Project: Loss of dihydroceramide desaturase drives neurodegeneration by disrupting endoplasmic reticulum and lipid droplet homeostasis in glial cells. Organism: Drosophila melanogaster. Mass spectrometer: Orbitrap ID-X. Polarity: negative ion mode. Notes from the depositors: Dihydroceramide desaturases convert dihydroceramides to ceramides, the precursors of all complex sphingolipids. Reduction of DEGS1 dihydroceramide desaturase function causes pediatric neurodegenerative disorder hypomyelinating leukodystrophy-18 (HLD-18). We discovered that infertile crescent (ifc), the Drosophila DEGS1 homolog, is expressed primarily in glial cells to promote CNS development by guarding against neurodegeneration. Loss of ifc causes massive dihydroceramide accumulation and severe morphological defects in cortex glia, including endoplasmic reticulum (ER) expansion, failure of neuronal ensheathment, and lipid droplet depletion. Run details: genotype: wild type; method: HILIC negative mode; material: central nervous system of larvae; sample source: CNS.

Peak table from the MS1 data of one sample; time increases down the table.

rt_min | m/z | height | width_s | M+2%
12.59 | 102.056 | 3.9e3 | 12 | -
12.59 | 110.025 | 3.4e3 | 21 | -
12.59 | 127.051 | 3.1e3 | 19 | -
12.59 | 141.030 | 3.0e3 | 13 | -
12.59 | 438.849 | 2.9e3 | 39 | -
12.62 | 74.994 | 4.2e3 | 29 | -
12.62 | 188.939 | 4.1e3 | 13 | -
12.62 | 94.030 | 2.6e3 | 21 | -
12.62 | 143.108 | 1.8e3 | 23 | -
12.65 | 132.020 | 5.8e3 | 33 | -
12.65 | 103.015 | 3.3e3 | 12 | -
12.65 | 81.046 | 2.4e3 | 19 | -
12.65 | 113.024 | 2.1e3 | 33 | -
12.68 | 133.041 | 3.7e3 | 10 | -
12.68 | 111.056 | 3.6e3 | 40 | -
12.68 | 86.025 | 3.3e3 | 12 | -
12.68 | 115.040 | 3.2e3 | 21 | -
12.68 | 96.960 | 3.1e3 | 13 | -
12.68 | 136.077 | 2.0e3 | 62 | -
12.68 | 614.812 | 1.9e3 | 17 | -
12.68 | 164.046 | 1.8e3 | 34 | -
12.71 | 93.000 | 8.3e3 | 56 | -
12.71 | 94.993 | 7.9e3 | 13 | -
12.71 | 126.903 | 7.0e3 | 19 | -
12.71 | 107.934 | 5.4e3 | 35 | -
12.71 | 78.959 | 4.5e3 | 13 | -
12.71 | 106.041 | 4.1e3 | 31 | -
12.71 | 112.004 | 3.5e3 | 29 | -
12.71 | 158.036 | 3.3e3 | 106 | -
12.71 | 154.026 | 2.5e3 | 21 | -
12.71 | 158.047 | 2.1e3 | 13 | -
12.71 | 129.030 | 1.9e3 | 29 | -
12.71 | 117.046 | 1.9e3 | 13 | -
12.75 | 255.229 | 8.3e3 | 33 | -
12.75 | 116.928 | 6.9e3 | 35 | -
12.75 | 154.942 | 2.7e3 | 35 | -
12.75 | 105.046 | 2.5e3 | 25 | -
12.75 | 108.045 | 1.8e3 | 8 | -
12.78 | 157.052 | 1.1e4 | 40 | -
12.78 | 157.123 | 5.1e3 | 33 | -
12.78 | 125.036 | 4.1e3 | 52 | -
12.78 | 135.945 | 3.8e3 | 13 | -
12.78 | 124.040 | 3.8e3 | 10 | -
12.78 | 148.051 | 3.6e3 | 62 | -
12.78 | 592.831 | 3.4e3 | 60 | -
12.78 | 129.019 | 2.9e3 | 27 | -
12.78 | 129.056 | 2.9e3 | 15 | -
12.78 | 88.988 | 2.3e3 | 13 | -
12.78 | 132.057 | 2.3e3 | 15 | -
12.78 | 158.082 | 2.0e3 | 64 | -
12.78 | 125.024 | 1.9e3 | 12 | -
12.78 | 145.041 | 1.9e3 | 33 | -
12.78 | 73.029 | 1.8e3 | 12 | -
12.81 | 113.036 | 1.8e4 | 40 | -
12.81 | 141.021 | 1.2e4 | 100 | -
12.81 | 130.041 | 5.2e3 | 89 | -
12.81 | 570.849 | 3.5e3 | 62 | -
12.81 | 155.046 | 3.2e3 | 15 | -
12.81 | 98.967 | 3.2e3 | 89 | -
12.81 | 142.041 | 3.1e3 | 21 | -
12.81 | 171.103 | 2.9e3 | 39 | -
12.81 | 103.015 | 2.8e3 | 19 | -
12.81 | 122.025 | 2.4e3 | 29 | -
12.81 | 143.108 | 2.0e3 | 17 | -
12.84 | 91.030 | 2.3e4 | 21 | -
12.84 | 118.051 | 5.7e3 | 145 | -
12.84 | 159.031 | 4.7e3 | 35 | -
12.84 | 96.960 | 3.6e3 | 10 | -
12.84 | 136.040 | 3.3e3 | 25 | -
12.84 | 86.025 | 3.0e3 | 19 | -
12.84 | 108.020 | 3.0e3 | 31 | -
12.84 | 94.030 | 3.0e3 | 31 | -
12.84 | 212.835 | 2.3e3 | 91 | -
12.84 | 153.030 | 2.1e3 | 44 | -
12.84 | 81.046 | 2.1e3 | 31 | -
12.84 | 183.067 | 2.0e3 | 52 | -
12.84 | 131.036 | 1.9e3 | 19 | -
12.84 | 150.056 | 1.9e3 | 23 | -
12.84 | 200.953 | 1.9e3 | 21 | -
12.84 | 147.030 | 1.8e3 | 23 | -
12.87 | 89.024 | 2.1e4 | 65 | -
12.87 | 135.045 | 1.1e4 | 21 | -
12.87 | 83.024 | 6.4e3 | 13 | -
12.87 | 95.980 | 5.2e3 | 21 | -
12.87 | 102.020 | 4.6e3 | 83 | -
12.87 | 194.906 | 4.1e3 | 23 | -
12.87 | 181.052 | 3.7e3 | 99 | -
12.87 | 112.004 | 3.6e3 | 17 | -
12.87 | 154.942 | 3.4e3 | 17 | -
12.87 | 188.939 | 3.2e3 | 12 | -
12.87 | 141.030 | 3.1e3 | 15 | -
12.87 | 122.967 | 2.9e3 | 12 | -
12.87 | 115.040 | 2.7e3 | 13 | -
12.87 | 148.061 | 1.9e3 | 54 | -
12.91 | 94.980 | 2.5e4 | 27 | -
12.91 | 74.025 | 2.3e4 | 21 | -
12.91 | 68.014 | 1.5e4 | 29 | -
12.91 | 138.031 | 5.0e3 | 17 | -
12.91 | 116.934 | 3.1e3 | 27 | -
12.91 | 120.057 | 3.0e3 | 17 | -
12.91 | 162.067 | 2.4e3 | 44 | -
12.91 | 127.015 | 2.3e3 | 25 | -
12.91 | 132.057 | 2.1e3 | 12 | -
12.94 | 98.025 | 2.5e4 | 40 | -
12.94 | 117.019 | 3.9e3 | 52 | -
12.94 | 176.961 | 3.7e3 | 40 | -
12.94 | 87.045 | 3.3e3 | 48 | -
12.94 | 124.040 | 3.2e3 | 8 | -
12.94 | 110.025 | 2.8e3 | 17 | -
12.94 | 93.035 | 2.6e3 | 12 | -
12.94 | 157.087 | 2.4e3 | 52 | -
12.94 | 150.989 | 2.3e3 | 50 | -
12.94 | 614.814 | 2.0e3 | 40 | -
12.97 | 111.020 | 5.4e3 | 52 | -
12.97 | 144.020 | 3.0e3 | 56 | -
12.97 | 96.960 | 3.0e3 | 8 | -
12.97 | 144.057 | 2.7e3 | 42 | -
12.97 | 142.041 | 2.5e3 | 13 | -
12.97 | 144.066 | 2.1e3 | 42 | -
12.97 | 127.897 | 1.9e3 | 13 | -
12.97 | 153.030 | 1.8e3 | 8 | -
13.00 | 94.993 | 7.7e3 | 13 | -
13.04 | 102.056 | 4.3e3 | 21 | -
13.04 | 107.934 | 4.2e3 | 68 | -
13.04 | 88.988 | 3.2e3 | 21 | -
13.07 | 136.040 | 3.8e3 | 12 | -
13.07 | 129.056 | 2.8e3 | 10 | -
13.07 | 99.926 | 2.6e3 | 15 | -
13.07 | 194.869 | 2.4e3 | 79 | -
13.07 | 158.950 | 2.3e3 | 10 | -
13.07 | 200.953 | 2.0e3 | 12 | -
13.07 | 160.025 | 1.8e3 | 35 | -
13.10 | 90.010 | 1.6e4 | 172 | -
13.10 | 103.040 | 5.5e3 | 44 | -
13.10 | 173.495 | 4.6e3 | 27 | -
13.10 | 100.040 | 3.5e3 | 8 | -
13.10 | 162.982 | 2.7e3 | 145 | -
13.10 | 105.046 | 2.7e3 | 12 | -
13.10 | 155.046 | 2.6e3 | 17 | -
13.10 | 115.051 | 2.3e3 | 56 | -
13.10 | 146.036 | 2.1e3 | 77 | -
13.10 | 87.003 | 2.1e3 | 35 | -
13.10 | 107.050 | 2.0e3 | 10 | -
13.13 | 82.030 | 1.4e4 | 373 | -
13.13 | 130.051 | 4.9e3 | 62 | -
13.13 | 88.004 | 4.0e3 | 42 | -
13.13 | 175.960 | 3.3e3 | 48 | -
13.13 | 148.051 | 3.2e3 | 42 | -
13.13 | 117.046 | 2.1e3 | 25 | -
13.13 | 67.030 | 2.0e3 | 15 | -
13.16 | 113.036 | 1.9e4 | 12 | -
13.16 | 68.014 | 1.5e4 | 15 | -
13.16 | 94.993 | 8.9e3 | 10 | -
13.16 | 255.229 | 7.9e3 | 39 | -
13.16 | 126.903 | 7.2e3 | 21 | -
13.16 | 83.024 | 6.7e3 | 13 | -
13.16 | 194.906 | 6.6e3 | 17 | -
13.16 | 132.020 | 6.2e3 | 33 | -
13.16 | 116.927 | 5.9e3 | 12 | -
13.16 | 114.936 | 5.8e3 | 23 | -
13.16 | 112.984 | 5.5e3 | 23 | -
13.16 | 166.957 | 4.9e3 | 17 | -
13.16 | 96.009 | 4.3e3 | 37 | -
13.16 | 106.041 | 4.1e3 | 19 | -
13.16 | 125.035 | 3.7e3 | 12 | -
13.16 | 108.020 | 3.1e3 | 27 | -
13.16 | 117.929 | 3.1e3 | 10 | -
13.16 | 138.935 | 2.0e3 | 31 | -
13.20 | 142.051 | 5.6e3 | 15 | -
13.20 | 78.959 | 5.1e3 | 25 | -
13.20 | 116.025 | 4.3e3 | 46 | -
13.20 | 118.041 | 3.7e3 | 33 | -
13.20 | 129.056 | 3.3e3 | 10 | -
13.20 | 139.051 | 3.0e3 | 52 | -
13.20 | 158.036 | 2.9e3 | 12 | -
13.20 | 171.103 | 2.6e3 | 19 | -
13.20 | 215.937 | 2.1e3 | 97 | -
13.20 | 94.001 | 2.0e3 | 15 | -
13.20 | 156.057 | 1.9e3 | 46 | -
13.23 | 82.030 | 1.4e4 | 48 | -
13.23 | 114.056 | 6.4e3 | 218 | -
13.23 | 191.020 | 3.1e3 | 23 | -
13.23 | 76.970 | 3.1e3 | 27 | -
13.23 | 107.050 | 2.6e3 | 8 | -
13.23 | 132.057 | 2.5e3 | 17 | -
13.23 | 153.030 | 1.9e3 | 15 | -
13.26 | 93.019 | 6.5e3 | 54 | -
13.26 | 133.041 | 4.5e3 | 27 | -
13.26 | 96.960 | 4.2e3 | 19 | -
13.26 | 117.019 | 3.8e3 | 12 | -
13.26 | 141.030 | 2.9e3 | 21 | -
13.26 | 127.015 | 1.9e3 | 17 | -
13.29 | 125.900 | 4.7e3 | 31 | -
13.29 | 100.040 | 4.2e3 | 19 | -
13.29 | 176.961 | 3.3e3 | 27 | -
13.29 | 136.040 | 3.2e3 | 33 | -
13.29 | 87.045 | 3.1e3 | 19 | -
13.29 | 154.942 | 3.0e3 | 58 | -
13.29 | 110.025 | 2.6e3 | 21 | -
13.29 | 196.867 | 2.3e3 | 108 | -
